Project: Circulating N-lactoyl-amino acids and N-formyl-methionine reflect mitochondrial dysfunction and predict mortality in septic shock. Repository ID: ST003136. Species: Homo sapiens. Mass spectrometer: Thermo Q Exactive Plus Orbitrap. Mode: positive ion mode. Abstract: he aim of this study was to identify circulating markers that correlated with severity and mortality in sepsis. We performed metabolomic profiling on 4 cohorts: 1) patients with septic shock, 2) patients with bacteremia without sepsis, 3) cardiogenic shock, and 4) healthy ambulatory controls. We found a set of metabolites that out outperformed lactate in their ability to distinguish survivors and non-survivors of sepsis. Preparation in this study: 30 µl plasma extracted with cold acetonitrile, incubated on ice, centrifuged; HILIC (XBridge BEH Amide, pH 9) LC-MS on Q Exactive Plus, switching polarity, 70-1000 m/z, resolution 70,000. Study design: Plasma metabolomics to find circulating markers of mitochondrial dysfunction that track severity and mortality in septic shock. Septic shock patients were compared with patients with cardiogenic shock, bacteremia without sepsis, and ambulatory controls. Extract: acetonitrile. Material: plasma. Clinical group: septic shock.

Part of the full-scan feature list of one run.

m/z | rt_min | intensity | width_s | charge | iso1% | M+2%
222.183 | 4.67 | 1.9e5 | 11 | - | - | -
158.040 | 4.67 | 1.2e5 | 9 | - | - | -
212.092 | 4.67 | 9.7e4 | 6 | - | - | -
110.071 | 4.69 | 3.6e5 | 18 | - | - | -
128.953 | 4.69 | 2.5e5 | 6 | - | - | -
248.199 | 4.69 | 9.4e4 | 7 | - | - | -
144.112 | 4.71 | 3.2e5 | 7 | - | - | -
200.041 | 4.71 | 2.2e5 | 4 | - | - | -
118.109 | 4.71 | 1.7e5 | 6 | - | - | -
98.096 | 4.73 | 1.2e6 | 5 | - | - | -
708.135 | 4.73 | 3.9e5 | 5 | - | - | -
104.178 | 4.73 | 1.1e5 | 5 | - | - | -
376.031 | 4.73 | 1.0e5 | 6 | - | - | -
177.135 | 4.75 | 1.1e6 | 6 | - | - | -
271.075 | 4.75 | 5.3e5 | 9 | - | - | -
244.079 | 4.75 | 4.4e5 | 7 | - | - | -
203.150 | 4.75 | 2.8e5 | 6 | - | - | -
643.380 | 4.75 | 2.7e5 | 4 | - | - | -
233.063 | 4.75 | 2.2e5 | 8 | - | - | -
309.030 | 4.75 | 1.7e5 | 6 | - | - | -
103.530 | 4.75 | 1.6e5 | 5 | - | - | -
258.108 | 4.75 | 1.3e5 | 8 | - | - | -
245.948 | 4.75 | 1.0e5 | 9 | - | - | -
243.170 | 4.75 | 9.7e4 | 5 | - | - | -
94.065 | 4.75 | 8.7e4 | 9 | - | - | -
274.165 | 4.75 | 8.5e4 | 7 | - | - | -
589.299 | 4.75 | 7.7e4 | 6 | - | - | -
539.187 | 4.77 | 1.1e6 | 5 | 1 | 32 | -
293.056 | 4.77 | 9.6e5 | 7 | - | - | -
226.045 | 4.77 | 7.5e5 | 7 | 1 | 8 | -
375.140 | 4.77 | 7.5e5 | 6 | 1 | 17 | -
121.065 | 4.77 | 6.6e5 | 7 | - | - | -
228.010 | 4.77 | 5.3e5 | 6 | - | - | -
396.069 | 4.77 | 5.1e5 | 6 | - | - | -
402.077 | 4.77 | 4.3e5 | 5 | - | - | -
179.005 | 4.77 | 4.2e5 | 6 | - | - | -
118.101 | 4.77 | 3.6e5 | 7 | - | - | -
427.023 | 4.77 | 3.6e5 | 5 | - | - | -
137.060 | 4.77 | 3.5e5 | 5 | - | - | -
433.031 | 4.77 | 3.0e5 | 6 | - | - | -
408.099 | 4.77 | 2.4e5 | 6 | - | - | -
386.116 | 4.77 | 2.0e5 | 18 | - | - | -
148.114 | 4.77 | 1.9e5 | 7 | - | - | -
799.109 | 4.77 | 1.7e5 | 5 | - | - | -
104.689 | 4.77 | 1.4e5 | 7 | - | - | -
201.160 | 4.77 | 1.4e5 | 6 | - | - | -
164.071 | 4.77 | 1.3e5 | 8 | - | - | -
183.429 | 4.77 | 1.0e5 | 5 | - | - | -
243.984 | 4.77 | 8.9e4 | 6 | - | - | -
207.059 | 4.77 | 7.8e4 | 12 | - | - | -
100.039 | 4.77 | 5.2e4 | 11 | - | - | -
118.065 | 4.79 | 8.4e5 | 6 | - | - | -
958.935 | 4.79 | 6.8e5 | 6 | 1 | 26 | -
183.079 | 4.79 | 6.3e5 | 7 | - | - | -
134.118 | 4.79 | 4.6e5 | 9 | - | - | -
363.155 | 4.79 | 3.1e5 | 5 | - | - | -
107.049 | 4.79 | 3.1e5 | 8 | - | - | -
103.054 | 4.79 | 2.8e5 | 8 | - | - | -
348.068 | 4.79 | 2.8e5 | 7 | 1 | 35 | -
307.026 | 4.79 | 2.6e5 | 6 | - | - | -
196.023 | 4.79 | 2.6e5 | 5 | - | - | -
134.060 | 4.79 | 2.4e5 | 8 | - | - | -
246.095 | 4.79 | 2.4e5 | 5 | - | - | -
577.088 | 4.79 | 2.4e5 | 5 | - | - | -
438.234 | 4.79 | 2.0e5 | 8 | - | - | -
223.108 | 4.79 | 1.7e5 | 5 | - | - | -
109.065 | 4.79 | 1.6e5 | 7 | - | - | -
77.038 | 4.79 | 1.6e5 | 6 | - | - | -
286.128 | 4.79 | 1.5e5 | 6 | - | - | -
180.748 | 4.79 | 1.1e5 | 5 | - | - | -
205.097 | 4.79 | 1.0e5 | 11 | - | - | -
144.982 | 4.79 | 9.2e4 | 13 | - | - | -
344.158 | 4.79 | 8.6e4 | 6 | - | - | -
475.172 | 4.79 | 7.1e4 | 12 | - | - | -
372.066 | 4.81 | 1.2e6 | 6 | - | - | -
241.079 | 4.81 | 4.4e5 | 6 | - | - | -
219.098 | 4.81 | 2.5e5 | 6 | - | - | -
555.106 | 4.81 | 1.8e5 | 6 | - | - | -
337.176 | 4.81 | 8.1e4 | 8 | - | - | -
209.092 | 4.81 | 8.0e4 | 14 | - | - | -
73.076 | 4.81 | 6.2e4 | 11 | - | - | -
699.162 | 4.83 | 1.1e6 | 5 | - | - | -
721.143 | 4.83 | 9.1e5 | 5 | - | - | -
169.058 | 4.83 | 3.9e5 | 12 | - | - | -
246.109 | 4.83 | 3.3e5 | 5 | - | - | -
276.181 | 4.83 | 2.3e5 | 5 | - | - | -
435.252 | 4.83 | 1.6e5 | 6 | - | - | -
388.040 | 4.83 | 1.3e5 | 13 | - | - | -
233.172 | 4.83 | 9.6e4 | 6 | - | - | -
92.037 | 4.83 | 5.6e4 | 11 | - | - | -
122.081 | 4.85 | 1.3e6 | 11 | 1 | 6 | -
677.180 | 4.85 | 9.9e5 | 5 | 1 | 32 | -
136.043 | 4.85 | 8.7e5 | 7 | - | - | -
463.138 | 4.85 | 7.8e5 | 6 | 1 | 21 | -
387.150 | 4.85 | 4.1e5 | 6 | - | - | -
201.984 | 4.85 | 3.5e5 | 6 | - | - | -
180.088 | 4.85 | 3.2e5 | 7 | - | - | -
374.253 | 4.85 | 2.8e5 | 6 | - | - | -
483.172 | 4.85 | 2.2e5 | 6 | - | - | -
477.153 | 4.85 | 1.9e5 | 8 | - | - | -
